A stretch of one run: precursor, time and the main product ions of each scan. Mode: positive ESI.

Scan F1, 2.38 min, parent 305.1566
97.069 , 5; 111.046 , 8; 121.102 , 7; 123.081 , 5; 137.059 , 9; 137.093 , 5; 157.018 , 9; 203.061 , 5; 305.157 , 100

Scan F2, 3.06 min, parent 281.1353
92.049 , 30; 108.044 , 80; 109.064 , 14; 123.080 , 10; 124.086 , 100; 125.072 , 11; 125.093 , 14; 156.011 , 30; 186.033 , 50; 204.044 , 19; 213.114 , 25; 214.116 , 10; 279.089 , 12; 279.117 , 9

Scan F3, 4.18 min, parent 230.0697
77.039 , 8; 105.033 , 100; 106.036 , 9; 117.002 , 3; 147.982 , 3; 149.060 , 62; 150.062 , 7; 160.991 , 21; 163.026 , 4; 179.002 , 23; 184.004 , 5; 197.012 , 22; 202.015 , 3; 215.021 , 16

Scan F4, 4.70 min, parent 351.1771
97.066 , 53; 107.087 , 26; 123.082 , 89; 145.106 , 24; 163.071 , 25; 179.102 , 29; 181.085 , 63; 197.043 , 29; 223.092 , 34; 237.108 , 38; 291.152 , 34; 293.135 , 45; 349.195 , 85; 351.178 , 100

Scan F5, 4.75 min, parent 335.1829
97.065 , 14; 109.065 , 13; 111.080 , 6; 121.063 , 6; 123.081 , 15; 124.084 , 5; 139.007 , 14; 157.016 , 9; 163.076 , 8; 181.082 , 7; 215.057 , 7; 277.141 , 17; 333.159 , 7; 335.184 , 100

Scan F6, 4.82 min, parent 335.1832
95.085 , 5; 97.064 , 5; 101.061 , 5; 109.063 , 5; 115.075 , 4; 121.064 , 5; 123.078 , 11; 139.006 , 4; 161.094 , 4; 189.045 , 4; 277.142 , 5; 291.118 , 4; 333.157 , 12; 335.183 , 100

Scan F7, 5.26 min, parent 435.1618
95.085 , 7; 97.064 , 7; 123.080 , 14; 169.096 , 7; 175.027 , 7; 175.112 , 14; 181.083 , 8; 235.131 , 25; 249.113 , 7; 251.125 , 12; 261.111 , 7; 377.159 , 13; 433.248 , 8; 435.162 , 100

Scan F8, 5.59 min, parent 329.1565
97.065 , 7; 105.033 , 19; 111.080 , 8; 119.085 , 11; 121.029 , 98; 121.101 , 7; 122.032 , 12; 123.041 , 7; 123.079 , 14; 149.060 , 72; 157.016 , 7; 165.055 , 100; 166.058 , 11; 195.135 , 7

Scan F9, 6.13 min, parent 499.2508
123.041 , 10; 123.081 , 7; 137.057 , 6; 163.074 , 5; 181.084 , 9; 193.087 , 4; 209.078 , 6; 223.094 , 6; 233.079 , 42; 234.082 , 6; 237.112 , 5; 251.125 , 4; 381.095 , 31; 497.179 , 100

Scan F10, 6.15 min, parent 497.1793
97.065 , 8; 123.041 , 15; 123.080 , 14; 137.057 , 10; 181.082 , 7; 193.084 , 9; 209.083 , 9; 233.078 , 34; 237.110 , 11; 253.101 , 7; 277.069 , 18; 295.149 , 8; 381.095 , 22; 497.177 , 100

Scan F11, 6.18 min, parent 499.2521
97.065 , 11; 121.064 , 9; 123.041 , 13; 123.080 , 13; 137.058 , 9; 179.106 , 13; 181.083 , 24; 195.099 , 11; 233.079 , 12; 267.121 , 11; 277.068 , 24; 375.145 , 9; 381.093 , 9; 497.179 , 100

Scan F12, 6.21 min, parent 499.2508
123.042 , 32; 123.080 , 18; 129.052 , 14; 137.095 , 11; 181.084 , 16; 195.100 , 13; 197.077 , 14; 223.094 , 14; 237.109 , 13; 251.127 , 11; 255.124 , 10; 277.070 , 26; 375.139 , 25; 497.178 , 100

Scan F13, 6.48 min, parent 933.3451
115.075 , 4; 123.081 , 8; 153.095 , 4; 195.100 , 5; 197.076 , 4; 209.075 , 4; 451.250 , 5; 469.051 , 10; 619.227 , 100; 620.233 , 34; 621.237 , 11; 622.226 , 5; 637.241 , 11; 638.241 , 6

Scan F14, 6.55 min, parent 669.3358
197.078 , 19; 209.078 , 21; 337.106 , 97; 338.110 , 28; 353.080 , 37; 353.160 , 63; 353.192 , 38; 355.174 , 25; 355.212 , 44; 357.153 , 21; 373.227 , 100; 374.232 , 25; 391.238 , 28; 669.335 , 24

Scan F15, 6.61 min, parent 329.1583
97.064 , 3; 105.034 , 45; 105.072 , 2; 107.088 , 3; 111.081 , 2; 121.029 , 17; 123.082 , 4; 149.060 , 100; 150.061 , 4; 157.018 , 3; 165.055 , 25; 183.061 , 2; 255.117 , 2; 329.154 , 2

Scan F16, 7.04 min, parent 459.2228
95.085 , 7; 97.064 , 13; 109.067 , 9; 123.043 , 22; 123.081 , 13; 125.064 , 7; 137.059 , 9; 137.097 , 8; 139.075 , 17; 183.065 , 8; 197.078 , 9; 235.132 , 8; 291.162 , 11; 457.281 , 100

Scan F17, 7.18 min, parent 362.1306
77.039 , 2; 105.035 , 100; 106.038 , 9; 160.992 , 5; 163.077 , 82; 164.080 , 12; 179.002 , 5; 180.007 , 1; 197.015 , 5; 215.025 , 3; 243.101 , 5

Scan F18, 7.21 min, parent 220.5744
77.040 , 26; 81.034 , 7; 95.053 , 7; 105.034 , 100; 109.102 , 8; 117.002 , 7; 123.083 , 7; 139.007 , 7; 160.992 , 45; 161.992 , 5; 179.004 , 45; 197.013 , 38; 215.024 , 32

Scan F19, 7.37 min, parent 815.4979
89.060 , 4; 123.043 , 8; 123.081 , 9; 133.086 , 7; 137.059 , 4; 177.114 , 6; 181.088 , 5; 195.100 , 4; 209.081 , 5; 237.113 , 4; 239.091 , 4; 247.211 , 4; 251.127 , 4; 815.495 , 100

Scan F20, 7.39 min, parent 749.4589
89.059 , 4; 123.043 , 4; 124.082 , 2; 133.086 , 10; 144.078 , 3; 166.094 , 2; 177.116 , 3; 195.102 , 3; 247.207 , 5; 291.234 , 7; 407.204 , 3; 495.261 , 3; 747.475 , 2; 749.455 , 100

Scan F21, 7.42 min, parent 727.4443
89.060 , 3; 121.066 , 3; 123.044 , 5; 133.086 , 6; 144.078 , 3; 177.113 , 3; 179.069 , 3; 195.101 , 3; 197.080 , 3; 223.094 , 3; 247.210 , 4; 291.235 , 3; 385.185 , 3; 727.440 , 100

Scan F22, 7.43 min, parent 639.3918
89.061 , 5; 121.065 , 3; 123.043 , 5; 133.086 , 7; 177.115 , 3; 209.081 , 3; 237.111 , 3; 247.208 , 5; 341.161 , 2; 365.140 , 2; 407.209 , 3; 636.381 , 3; 637.366 , 2; 639.389 , 100

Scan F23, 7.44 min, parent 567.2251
123.044 , 3; 123.083 , 3; 137.057 , 2; 193.087 , 2; 197.082 , 2; 209.081 , 4; 223.095 , 2; 233.081 , 3; 267.121 , 2; 295.152 , 2; 347.113 , 19; 445.187 , 13; 446.191 , 4; 567.225 , 100

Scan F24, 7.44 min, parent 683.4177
89.061 , 7; 123.043 , 6; 123.082 , 7; 137.058 , 6; 181.085 , 4; 193.085 , 4; 195.102 , 6; 197.083 , 4; 209.082 , 7; 237.111 , 5; 247.208 , 4; 367.174 , 4; 385.188 , 4; 683.414 , 100

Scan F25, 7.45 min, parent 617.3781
121.065 , 4; 123.043 , 7; 133.087 , 4; 181.085 , 5; 331.957 , 5; 393.977 , 8; 413.982 , 6; 415.974 , 6; 455.992 , 9; 475.998 , 11; 477.997 , 16; 540.012 , 44; 558.024 , 15; 617.374 , 100

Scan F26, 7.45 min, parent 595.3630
97.065 , 3; 121.065 , 4; 123.043 , 6; 123.081 , 3; 133.088 , 6; 165.091 , 3; 179.068 , 3; 181.086 , 3; 209.081 , 4; 237.112 , 3; 295.122 , 3; 295.151 , 3; 592.354 , 3; 595.362 , 100

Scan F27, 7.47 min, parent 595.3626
99.045 , 8; 121.067 , 6; 123.043 , 12; 123.082 , 7; 139.074 , 7; 197.080 , 8; 209.082 , 10; 251.129 , 7; 293.137 , 9; 295.153 , 6; 309.138 , 6; 323.145 , 6; 592.364 , 6; 595.360 , 100

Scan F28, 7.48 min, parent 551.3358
97.065 , 8; 121.064 , 7; 123.042 , 16; 123.081 , 11; 133.086 , 11; 137.060 , 8; 193.085 , 13; 195.100 , 7; 197.080 , 7; 255.123 , 8; 548.328 , 7; 548.373 , 7; 549.377 , 7; 551.335 , 100

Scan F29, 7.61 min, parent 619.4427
331.956 , 8; 351.963 , 5; 393.974 , 15; 413.979 , 8; 415.976 , 8; 455.992 , 13; 457.987 , 5; 475.999 , 14; 477.994 , 29; 540.011 , 70; 541.012 , 5; 558.022 , 26; 617.428 , 15; 619.445 , 100

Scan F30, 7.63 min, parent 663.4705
97.066 , 2; 123.043 , 3; 123.081 , 2; 181.087 , 2; 184.074 , 10; 209.079 , 2; 211.096 , 2; 223.098 , 1; 255.125 , 1; 323.149 , 2; 329.159 , 1; 369.191 , 2; 661.458 , 8; 663.471 , 100

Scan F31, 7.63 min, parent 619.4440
289.946 , 4; 331.956 , 6; 393.975 , 14; 413.980 , 9; 415.975 , 8; 455.991 , 12; 457.987 , 4; 475.999 , 15; 477.992 , 25; 540.011 , 69; 541.014 , 5; 558.021 , 23; 617.429 , 12; 619.444 , 100

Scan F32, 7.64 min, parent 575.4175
105.034 , 3; 111.082 , 1; 121.102 , 1; 123.042 , 3; 123.082 , 2; 149.060 , 5; 163.077 , 6; 181.086 , 2; 197.083 , 1; 221.116 , 1; 237.112 , 2; 329.163 , 2; 573.402 , 13; 575.418 , 100

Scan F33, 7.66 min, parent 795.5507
113.062 , 2; 123.042 , 3; 123.081 , 2; 137.059 , 2; 197.079 , 1; 209.082 , 2; 211.097 , 2; 237.115 , 1; 251.130 , 2; 255.123 , 2; 271.117 , 2; 329.161 , 1; 793.539 , 2; 795.551 , 100

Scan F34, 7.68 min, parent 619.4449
289.948 , 1; 331.956 , 3; 351.964 , 2; 393.974 , 5; 413.980 , 3; 415.979 , 3; 455.992 , 5; 475.999 , 5; 477.993 , 11; 540.012 , 24; 541.016 , 2; 558.020 , 8; 617.425 , 2; 619.445 , 100

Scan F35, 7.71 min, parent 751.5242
123.041 , 1; 137.097 , 1; 155.071 , 1; 181.085 , 1; 193.084 , 1; 209.080 , 1; 251.094 , 1; 265.107 , 1; 281.139 , 1; 295.156 , 1; 311.148 , 1; 329.164 , 1; 341.160 , 1; 751.524 , 100

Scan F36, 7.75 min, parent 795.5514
123.043 , 2; 123.080 , 1; 179.071 , 1; 197.082 , 1; 209.080 , 1; 211.097 , 1; 223.097 , 1; 237.109 , 1; 253.109 , 1; 255.122 , 1; 295.156 , 1; 311.147 , 1; 793.410 , 1; 795.550 , 100

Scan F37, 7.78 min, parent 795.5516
123.043 , 1; 123.083 , 1; 137.059 , 1; 209.081 , 1; 223.097 , 1; 237.115 , 1; 459.223 , 1; 795.552 , 100

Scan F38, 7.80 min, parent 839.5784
123.042 , 1; 137.058 , 1; 253.108 , 1; 501.266 , 1; 839.577 , 100

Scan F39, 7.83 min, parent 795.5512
123.043 , 1; 445.238 , 1; 795.551 , 100

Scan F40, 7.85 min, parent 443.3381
177.031 , 1; 179.069 , 6; 180.992 , 1; 259.036 , 6; 287.106 , 1; 315.099 , 7; 316.102 , 1; 333.110 , 4; 343.167 , 2; 345.184 , 1; 371.161 , 2; 389.173 , 8; 390.176 , 1; 443.338 , 100

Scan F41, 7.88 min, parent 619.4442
331.955 , 1; 393.974 , 1; 413.980 , 1; 415.974 , 1; 455.991 , 1; 475.999 , 1; 477.994 , 2; 540.010 , 6; 558.020 , 2; 619.444 , 100

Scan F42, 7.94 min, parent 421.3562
85.102 , 1; 89.060 , 7; 121.104 , 1; 123.081 , 2; 133.087 , 5; 134.985 , 20; 152.996 , 30; 162.980 , 36; 180.991 , 100; 181.995 , 2; 199.001 , 7; 209.079 , 2; 237.055 , 5; 419.314 , 2

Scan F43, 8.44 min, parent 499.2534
99.044 , 38; 123.042 , 84; 123.081 , 52; 137.058 , 40; 179.070 , 34; 181.084 , 68; 195.100 , 49; 197.081 , 53; 209.080 , 56; 237.109 , 74; 255.124 , 32; 295.154 , 42; 441.220 , 54; 497.279 , 100

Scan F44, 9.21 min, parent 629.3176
123.042 , 100; 123.081 , 49; 137.057 , 46; 181.083 , 45; 193.083 , 37; 195.100 , 36; 197.079 , 46; 209.079 , 54; 237.109 , 49; 267.119 , 33; 311.146 , 45; 323.148 , 44; 329.158 , 54; 341.157 , 41

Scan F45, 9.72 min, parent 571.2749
123.042 , 100; 123.080 , 54; 137.057 , 73; 137.097 , 42; 181.083 , 88; 195.099 , 67; 197.078 , 59; 209.078 , 62; 237.111 , 46; 255.121 , 66; 267.121 , 45; 295.152 , 55; 311.148 , 46; 329.159 , 71

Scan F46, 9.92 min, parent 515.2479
123.042 , 100; 123.080 , 53; 137.057 , 60; 179.068 , 33; 181.084 , 62; 195.100 , 59; 197.079 , 71; 209.078 , 41; 223.096 , 39; 237.110 , 49; 251.128 , 39; 255.120 , 45; 267.118 , 38; 283.262 , 36

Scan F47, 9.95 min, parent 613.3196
123.042 , 100; 123.080 , 61; 137.057 , 57; 181.084 , 65; 195.099 , 77; 197.080 , 51; 209.079 , 64; 237.110 , 71; 255.120 , 55; 295.151 , 67; 311.146 , 59; 325.160 , 53; 329.158 , 89; 341.158 , 58

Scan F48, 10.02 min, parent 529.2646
97.065 , 37; 123.042 , 100; 123.080 , 48; 137.058 , 44; 139.075 , 28; 181.084 , 34; 195.100 , 35; 197.078 , 42; 209.079 , 59; 237.110 , 36; 255.121 , 30; 267.120 , 37; 283.115 , 30; 529.265 , 28

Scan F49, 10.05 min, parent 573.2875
97.065 , 34; 123.042 , 100; 123.080 , 50; 137.057 , 62; 181.084 , 77; 183.062 , 33; 193.084 , 33; 195.099 , 63; 197.078 , 57; 237.111 , 35; 255.120 , 68; 311.146 , 32; 329.159 , 80; 571.473 , 92

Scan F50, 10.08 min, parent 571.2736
123.042 , 100; 123.080 , 50; 181.083 , 77; 193.083 , 52; 195.100 , 58; 197.076 , 61; 209.079 , 64; 223.094 , 46; 237.110 , 74; 267.120 , 51; 295.151 , 49; 311.147 , 48; 325.162 , 56; 329.158 , 66

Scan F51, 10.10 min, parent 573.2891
123.041 , 65; 123.081 , 67; 137.058 , 53; 179.105 , 45; 181.084 , 78; 195.098 , 50; 197.078 , 68; 223.094 , 41; 237.110 , 57; 255.121 , 77; 311.147 , 59; 329.157 , 87; 571.470 , 100; 573.290 , 41

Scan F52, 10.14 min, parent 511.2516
97.064 , 39; 123.042 , 100; 123.081 , 87; 123.115 , 34; 137.057 , 39; 181.083 , 55; 193.083 , 51; 195.100 , 36; 197.079 , 38; 209.079 , 81; 237.110 , 61; 253.104 , 35; 256.264 , 35; 267.121 , 63

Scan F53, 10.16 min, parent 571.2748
123.041 , 100; 123.081 , 75; 137.058 , 57; 181.083 , 62; 195.100 , 72; 197.078 , 50; 209.079 , 59; 223.095 , 44; 237.110 , 60; 253.104 , 45; 255.120 , 48; 295.150 , 46; 325.160 , 42; 329.158 , 73

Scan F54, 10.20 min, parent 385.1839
97.065 , 41; 99.044 , 28; 109.101 , 46; 121.063 , 25; 123.041 , 100; 123.080 , 62; 137.057 , 51; 137.096 , 36; 179.068 , 38; 181.086 , 48; 183.062 , 63; 197.078 , 37; 237.107 , 34; 255.120 , 89

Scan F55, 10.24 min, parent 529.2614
123.042 , 100; 123.081 , 76; 137.057 , 50; 137.098 , 48; 139.077 , 48; 169.086 , 39; 181.083 , 68; 195.100 , 46; 197.078 , 50; 209.079 , 73; 211.094 , 37; 255.120 , 38; 267.119 , 55; 527.445 , 37

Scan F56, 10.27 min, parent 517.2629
97.065 , 30; 123.042 , 87; 123.081 , 52; 137.058 , 55; 139.074 , 23; 181.084 , 57; 197.077 , 37; 223.095 , 27; 237.110 , 55; 251.124 , 31; 253.106 , 26; 255.120 , 56; 515.352 , 28; 515.441 , 100

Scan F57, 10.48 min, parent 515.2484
97.065 , 39; 113.060 , 39; 123.042 , 81; 123.081 , 100; 124.087 , 34; 181.083 , 71; 183.063 , 34; 195.099 , 36; 209.078 , 50; 237.111 , 64; 251.124 , 47; 255.120 , 57; 267.121 , 38; 513.270 , 37

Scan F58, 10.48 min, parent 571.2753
123.042 , 100; 123.081 , 62; 137.057 , 42; 181.083 , 60; 193.084 , 37; 195.099 , 36; 197.078 , 65; 209.078 , 41; 237.110 , 50; 255.120 , 56; 295.153 , 38; 311.148 , 40; 329.155 , 67; 569.296 , 34

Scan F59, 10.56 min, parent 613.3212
109.102 , 41; 123.042 , 100; 123.080 , 70; 137.057 , 64; 169.086 , 45; 181.084 , 94; 195.100 , 54; 197.079 , 52; 237.110 , 69; 253.105 , 40; 255.122 , 45; 295.153 , 59; 311.147 , 65; 329.157 , 58

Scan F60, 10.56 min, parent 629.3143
123.042 , 96; 123.081 , 67; 137.057 , 50; 181.084 , 78; 195.100 , 66; 197.079 , 48; 209.077 , 52; 237.109 , 43; 255.119 , 52; 323.146 , 54; 325.162 , 57; 329.157 , 100; 341.156 , 44; 627.533 , 87

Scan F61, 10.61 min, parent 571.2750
109.065 , 33; 123.041 , 100; 123.079 , 71; 123.116 , 32; 124.086 , 42; 137.057 , 43; 139.075 , 34; 181.084 , 63; 197.079 , 42; 209.079 , 49; 237.109 , 39; 253.106 , 33; 311.146 , 35; 329.156 , 61

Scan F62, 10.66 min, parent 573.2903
99.044 , 32; 123.041 , 82; 123.080 , 100; 137.058 , 62; 137.096 , 36; 181.084 , 53; 195.098 , 35; 197.079 , 67; 223.094 , 32; 237.110 , 38; 251.126 , 41; 255.121 , 60; 269.137 , 32; 329.157 , 82

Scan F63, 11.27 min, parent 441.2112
97.065 , 34; 109.101 , 30; 123.041 , 40; 123.081 , 68; 124.087 , 100; 137.057 , 24; 137.097 , 36; 139.075 , 32; 181.084 , 25; 195.100 , 25; 197.078 , 36; 237.108 , 24; 255.122 , 28; 295.151 , 24

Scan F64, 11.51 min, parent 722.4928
123.082 , 6; 439.205 , 15; 495.267 , 82; 496.269 , 28; 551.329 , 100; 552.334 , 37; 553.338 , 9; 607.392 , 84; 608.395 , 40; 609.397 , 9; 663.454 , 62; 664.458 , 27; 665.462 , 6; 685.439 , 15

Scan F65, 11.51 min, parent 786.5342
123.041 , 5; 123.080 , 8; 124.087 , 100; 125.089 , 9; 195.101 , 6; 385.182 , 6; 495.267 , 33; 496.272 , 7; 551.330 , 49; 552.334 , 16; 607.391 , 41; 608.396 , 17; 663.456 , 37; 664.455 , 16

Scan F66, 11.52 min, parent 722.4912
439.204 , 20; 440.211 , 5; 495.267 , 95; 496.270 , 33; 497.273 , 5; 551.329 , 100; 552.332 , 40; 553.336 , 8; 607.391 , 88; 608.394 , 38; 609.400 , 9; 663.455 , 61; 664.457 , 29; 685.436 , 16

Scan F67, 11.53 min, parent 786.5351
123.082 , 6; 124.087 , 100; 125.090 , 8; 255.121 , 4; 311.147 , 4; 439.202 , 4; 495.268 , 29; 496.270 , 11; 551.329 , 42; 552.335 , 15; 607.392 , 42; 608.397 , 22; 663.454 , 36; 664.454 , 18

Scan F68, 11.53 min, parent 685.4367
109.100 , 3; 123.042 , 4; 123.081 , 7; 137.058 , 4; 137.096 , 4; 193.083 , 3; 195.098 , 3; 209.078 , 3; 311.145 , 4; 323.144 , 3; 329.160 , 6; 341.158 , 4; 381.186 , 4; 685.435 , 100

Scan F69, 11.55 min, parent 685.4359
95.085 , 5; 97.066 , 5; 123.043 , 11; 123.079 , 9; 124.087 , 7; 181.085 , 7; 195.100 , 6; 209.077 , 6; 223.095 , 7; 311.147 , 5; 323.147 , 5; 329.159 , 8; 381.189 , 5; 685.437 , 100

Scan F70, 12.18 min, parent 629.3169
123.042 , 69; 137.057 , 40; 181.083 , 62; 195.099 , 41; 209.079 , 38; 211.095 , 25; 237.111 , 38; 255.119 , 46; 311.146 , 28; 323.146 , 42; 325.162 , 32; 327.146 , 25; 329.161 , 100; 341.156 , 38

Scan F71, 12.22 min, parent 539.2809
123.041 , 61; 123.081 , 35; 124.087 , 36; 181.083 , 56; 195.099 , 35; 209.081 , 26; 223.094 , 25; 235.130 , 24; 237.109 , 78; 251.124 , 36; 267.122 , 26; 282.278 , 100; 295.151 , 57; 537.256 , 34

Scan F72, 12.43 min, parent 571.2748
123.042 , 100; 137.057 , 50; 181.085 , 54; 195.101 , 59; 197.078 , 54; 209.078 , 46; 211.093 , 31; 223.093 , 32; 237.111 , 46; 255.121 , 37; 267.120 , 41; 295.152 , 51; 329.157 , 62; 569.297 , 36

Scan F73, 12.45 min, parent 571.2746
123.042 , 100; 137.057 , 40; 181.084 , 64; 193.083 , 37; 195.100 , 53; 197.079 , 61; 209.078 , 59; 237.110 , 54; 251.128 , 37; 255.120 , 57; 267.120 , 37; 295.152 , 43; 329.157 , 64; 569.295 , 32

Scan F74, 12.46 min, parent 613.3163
123.042 , 100; 137.057 , 46; 181.083 , 67; 193.084 , 42; 195.099 , 63; 197.078 , 46; 209.078 , 45; 237.111 , 54; 253.102 , 34; 295.149 , 39; 309.167 , 34; 311.147 , 73; 323.148 , 35; 329.156 , 82

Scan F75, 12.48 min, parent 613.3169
123.041 , 70; 137.058 , 52; 181.084 , 67; 195.100 , 51; 197.078 , 47; 209.078 , 44; 223.094 , 35; 237.110 , 78; 255.120 , 50; 295.151 , 48; 311.146 , 64; 323.147 , 51; 329.157 , 100; 341.157 , 36

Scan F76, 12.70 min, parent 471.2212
123.041 , 100; 137.057 , 22; 181.084 , 35; 193.083 , 30; 195.100 , 36; 197.080 , 31; 207.099 , 24; 209.080 , 81; 223.093 , 48; 237.109 , 50; 255.121 , 29; 267.122 , 51; 279.117 , 22; 281.138 , 28

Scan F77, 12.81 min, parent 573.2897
123.043 , 100; 137.057 , 73; 181.084 , 64; 195.100 , 55; 197.079 , 68; 209.079 , 38; 211.094 , 42; 237.111 , 59; 253.105 , 32; 255.121 , 74; 267.121 , 36; 311.148 , 51; 329.157 , 96; 571.279 , 32

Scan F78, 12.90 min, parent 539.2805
123.041 , 100; 137.057 , 55; 163.074 , 45; 181.083 , 58; 193.083 , 46; 195.099 , 48; 209.078 , 41; 223.095 , 48; 235.129 , 58; 237.109 , 93; 267.123 , 41; 293.135 , 48; 295.151 , 76; 539.279 , 42

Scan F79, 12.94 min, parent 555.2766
123.041 , 100; 137.058 , 43; 179.067 , 33; 181.082 , 59; 193.081 , 34; 195.100 , 47; 197.079 , 48; 209.079 , 36; 235.131 , 30; 237.109 , 52; 251.124 , 44; 255.120 , 37; 295.152 , 50; 311.145 , 35

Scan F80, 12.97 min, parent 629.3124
123.041 , 83; 137.057 , 34; 181.082 , 51; 195.099 , 53; 197.078 , 61; 209.078 , 47; 237.109 , 52; 255.120 , 62; 295.153 , 39; 311.147 , 59; 323.146 , 39; 329.159 , 100; 341.160 , 38; 627.330 , 35

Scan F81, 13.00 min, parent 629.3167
123.042 , 98; 137.057 , 44; 181.084 , 51; 195.100 , 42; 197.078 , 54; 209.077 , 45; 237.110 , 35; 255.119 , 61; 267.121 , 28; 295.152 , 34; 311.146 , 34; 323.146 , 35; 329.155 , 100; 341.159 , 40

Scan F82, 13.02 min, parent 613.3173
123.041 , 99; 137.057 , 58; 181.083 , 91; 195.099 , 52; 209.079 , 76; 237.109 , 93; 255.120 , 60; 295.154 , 63; 311.146 , 78; 325.162 , 55; 329.158 , 100; 341.157 , 58; 611.304 , 54; 611.342 , 57

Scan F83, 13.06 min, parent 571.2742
123.042 , 100; 137.058 , 68; 181.083 , 77; 195.101 , 69; 197.077 , 59; 209.078 , 69; 223.095 , 42; 237.111 , 52; 255.120 , 52; 267.119 , 48; 295.152 , 57; 311.147 , 52; 329.157 , 77; 569.288 , 54

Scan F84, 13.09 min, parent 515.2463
123.041 , 100; 137.057 , 62; 181.084 , 75; 195.098 , 47; 197.078 , 62; 209.079 , 52; 223.094 , 30; 237.109 , 55; 251.126 , 30; 253.105 , 27; 255.121 , 42; 267.122 , 39; 325.162 , 30; 513.263 , 36

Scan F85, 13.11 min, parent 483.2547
123.042 , 100; 137.056 , 49; 179.068 , 50; 181.084 , 77; 193.084 , 34; 195.100 , 58; 209.080 , 67; 223.093 , 43; 235.130 , 37; 237.109 , 83; 251.125 , 32; 295.152 , 51; 481.273 , 51; 483.255 , 52

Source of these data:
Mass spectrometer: maXis
Method: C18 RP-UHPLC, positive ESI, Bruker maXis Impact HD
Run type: blank
Project: feeding study
Tags: human, fecal, swab wash test
Accession: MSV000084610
